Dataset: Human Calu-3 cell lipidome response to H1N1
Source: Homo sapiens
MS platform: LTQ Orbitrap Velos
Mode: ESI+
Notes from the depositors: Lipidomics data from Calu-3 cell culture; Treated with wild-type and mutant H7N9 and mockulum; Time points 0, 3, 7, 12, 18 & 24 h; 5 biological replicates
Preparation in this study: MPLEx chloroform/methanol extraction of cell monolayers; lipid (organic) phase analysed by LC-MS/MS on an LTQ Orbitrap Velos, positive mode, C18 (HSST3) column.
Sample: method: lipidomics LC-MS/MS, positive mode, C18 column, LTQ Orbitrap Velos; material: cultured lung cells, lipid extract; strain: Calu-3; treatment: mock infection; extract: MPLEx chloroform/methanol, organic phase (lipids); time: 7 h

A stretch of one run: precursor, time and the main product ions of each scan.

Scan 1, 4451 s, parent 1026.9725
TOP [above 60% of base peak]: 1010.016. HIGH [25-60%]: 1009.044. MID [5-25%]: 673.832, 678.794, 679.729, 717.217, 727.621, 963.996, 967.245, 969.153, 990.319, 991.479, 995.463, 1008.167.

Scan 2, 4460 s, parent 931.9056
TOP [above 60% of base peak]: 675.728. HIGH [25-60%]: 563.696, 649.692. MID [5-25%]: 579.654, 591.747, 603.596, 604.574, 632.674, 647.843, 663.754, 871.798, 913.921, 914.899. LOW [below 5%]: 535.644.

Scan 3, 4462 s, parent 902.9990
TOP [above 60% of base peak]: 603.623, 843.655, 885.881. HIGH [25-60%]: 844.714, 884.830. MID [5-25%]: 548.590, 601.613, 602.734, 605.560, 629.739, 649.573, 860.057, 867.639, 869.118.

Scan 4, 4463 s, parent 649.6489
TOP [above 60% of base peak]: 649.641. HIGH [25-60%]: 631.394. MID [5-25%]: 155.194, 169.149, 183.094, 225.254, 281.281, 309.345, 393.427, 591.735, 593.476, 632.457. LOW [below 5%]: 211.215, 605.603.

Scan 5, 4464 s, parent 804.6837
TOP [above 60% of base peak]: 183.994. MID [5-25%]: 591.498, 786.486. LOW [below 5%]: 787.489.

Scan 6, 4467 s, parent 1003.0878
TOP [above 60% of base peak]: 986.095. HIGH [25-60%]: 968.087, 1003.096. MID [5-25%]: 789.702, 891.081, 942.974, 950.162, 959.837, 966.932, 984.815. LOW [below 5%]: 426.134, 617.669, 931.780, 973.526.

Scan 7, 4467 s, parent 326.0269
TOP [above 60% of base peak]: 266.989. HIGH [25-60%]: 224.979, 266.005. MID [5-25%]: 223.978. LOW [below 5%]: 222.994.

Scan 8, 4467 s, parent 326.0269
TOP [above 60% of base peak]: 266.054. HIGH [25-60%]: 267.053. MID [5-25%]: 307.244, 308.221, 309.237. LOW [below 5%]: 86.121, 265.155.

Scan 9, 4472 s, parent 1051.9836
TOP [above 60% of base peak]: 971.246, 1035.661. HIGH [25-60%]: 547.398, 797.014, 809.626, 833.174, 849.400, 951.751, 956.234, 993.065, 995.150, 1006.098, 1009.248, 1034.915.

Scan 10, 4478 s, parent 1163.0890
TOP [above 60% of base peak]: 861.855, 890.193, 1116.315, 1145.161. HIGH [25-60%]: 417.315, 490.117, 514.466, 864.944, 1102.167, 1103.432, 1104.128, 1127.214, 1129.534, 1146.309.

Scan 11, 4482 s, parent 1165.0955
TOP [above 60% of base peak]: 1147.086. HIGH [25-60%]: 675.614, 891.814, 1120.162, 1128.996, 1146.301. MID [5-25%]: 640.188, 789.530, 970.113, 977.601, 1002.717, 1115.592, 1148.400, 1157.391.

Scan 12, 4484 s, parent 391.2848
TOP [above 60% of base peak]: 149.019, 279.140. HIGH [25-60%]: 113.092. MID [5-25%]: 166.987, 261.124. LOW [below 5%]: 373.308.

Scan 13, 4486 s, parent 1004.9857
TOP [above 60% of base peak]: 988.083. HIGH [25-60%]: 730.907, 731.909, 970.141, 986.642, 987.350. MID [5-25%]: 576.607, 591.719, 705.758, 729.764, 892.936, 944.614, 945.849, 997.223.

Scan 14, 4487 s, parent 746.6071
TOP [above 60% of base peak]: 183.983. MID [5-25%]: 547.373, 605.660, 727.877, 728.714, 729.684. LOW [below 5%]: 703.901.

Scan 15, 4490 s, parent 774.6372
TOP [above 60% of base peak]: 184.017. MID [5-25%]: 756.447. LOW [below 5%]: 714.853, 751.122, 752.946, 757.694, 760.768.

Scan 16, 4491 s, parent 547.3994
TOP [above 60% of base peak]: 305.098, 435.283. HIGH [25-60%]: 529.426, 530.475. MID [5-25%]: 323.112, 417.135, 487.457, 538.708. LOW [below 5%]: 489.187.

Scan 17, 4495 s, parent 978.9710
TOP [above 60% of base peak]: 705.798, 960.887, 961.905. HIGH [25-60%]: 574.658, 642.694, 677.669, 691.845, 733.750, 894.597, 918.066, 918.929, 919.824, 933.468, 934.771.

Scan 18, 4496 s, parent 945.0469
TOP [above 60% of base peak]: 926.999, 927.994. HIGH [25-60%]: 884.492, 885.764, 887.378, 929.008. MID [5-25%]: 504.309, 632.221, 888.933, 902.040, 907.022, 909.165, 910.135, 916.360.

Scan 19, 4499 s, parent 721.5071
TOP [above 60% of base peak]: 183.986. HIGH [25-60%]: 703.834. MID [5-25%]: 185.118, 594.433, 595.423, 661.414, 663.075, 677.551, 696.556, 703.071. LOW [below 5%]: 633.609, 694.624, 704.640, 712.306.

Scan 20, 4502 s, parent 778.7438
TOP [above 60% of base peak]: 184.073. MID [5-25%]: 185.077, 186.077. LOW [below 5%]: 130.000, 342.711.

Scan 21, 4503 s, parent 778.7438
TOP [above 60% of base peak]: 184.077, 760.713. HIGH [25-60%]: 185.160, 720.918, 761.564. MID [5-25%]: 428.393, 523.508, 644.402, 665.842, 742.825, 744.936, 746.825, 750.792, 754.710.

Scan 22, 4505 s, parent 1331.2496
TOP [above 60% of base peak]: 1314.468, 1315.589. HIGH [25-60%]: 435.432, 695.838, 1062.772, 1159.903, 1208.003, 1270.522, 1274.540, 1275.340, 1278.492, 1287.904, 1296.497, 1302.629.

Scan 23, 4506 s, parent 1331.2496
TOP [above 60% of base peak]: 981.076, 1274.386, 1285.468, 1287.411, 1312.787. HIGH [25-60%]: 697.714, 733.812, 1092.273, 1142.958, 1182.832, 1200.782, 1273.638, 1284.384, 1313.593.

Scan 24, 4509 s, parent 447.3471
TOP [above 60% of base peak]: 289.151. HIGH [25-60%]: 141.120, 307.193. MID [5-25%]: 429.365. LOW [below 5%]: 387.358, 430.361.

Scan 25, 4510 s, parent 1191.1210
TOP [above 60% of base peak]: 1173.386. HIGH [25-60%]: 889.889, 1060.962, 1133.175, 1148.327, 1161.878, 1172.758. MID [5-25%]: 547.889, 737.261, 1041.268, 1079.073, 1093.311, 1131.082, 1142.471.

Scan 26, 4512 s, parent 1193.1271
TOP [above 60% of base peak]: 891.915, 1149.203. HIGH [25-60%]: 891.021, 908.977, 919.069, 919.990, 1095.483, 1097.212, 1107.273, 1139.366, 1154.146, 1173.401, 1174.999, 1175.667.

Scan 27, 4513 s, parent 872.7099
TOP [above 60% of base peak]: 184.004. HIGH [25-60%]: 855.805. MID [5-25%]: 410.344, 599.604, 812.849, 854.723. LOW [below 5%]: 298.227, 522.555, 575.553, 608.559, 687.807, 760.865, 811.286, 813.918.

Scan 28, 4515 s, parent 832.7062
TOP [above 60% of base peak]: 184.019. MID [5-25%]: 185.102, 186.028, 355.107, 429.237, 772.713, 774.603, 814.747, 815.750. LOW [below 5%]: 503.279, 754.557, 771.840, 773.574, 824.596.

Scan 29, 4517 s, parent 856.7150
TOP [above 60% of base peak]: 184.016. LOW [below 5%]: 838.566.

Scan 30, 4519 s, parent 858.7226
TOP [above 60% of base peak]: 184.066. HIGH [25-60%]: 840.834, 841.716. MID [5-25%]: 185.157, 717.521, 798.647, 823.133. LOW [below 5%]: 186.171, 594.537, 746.886, 797.299, 808.313, 813.481, 822.071.
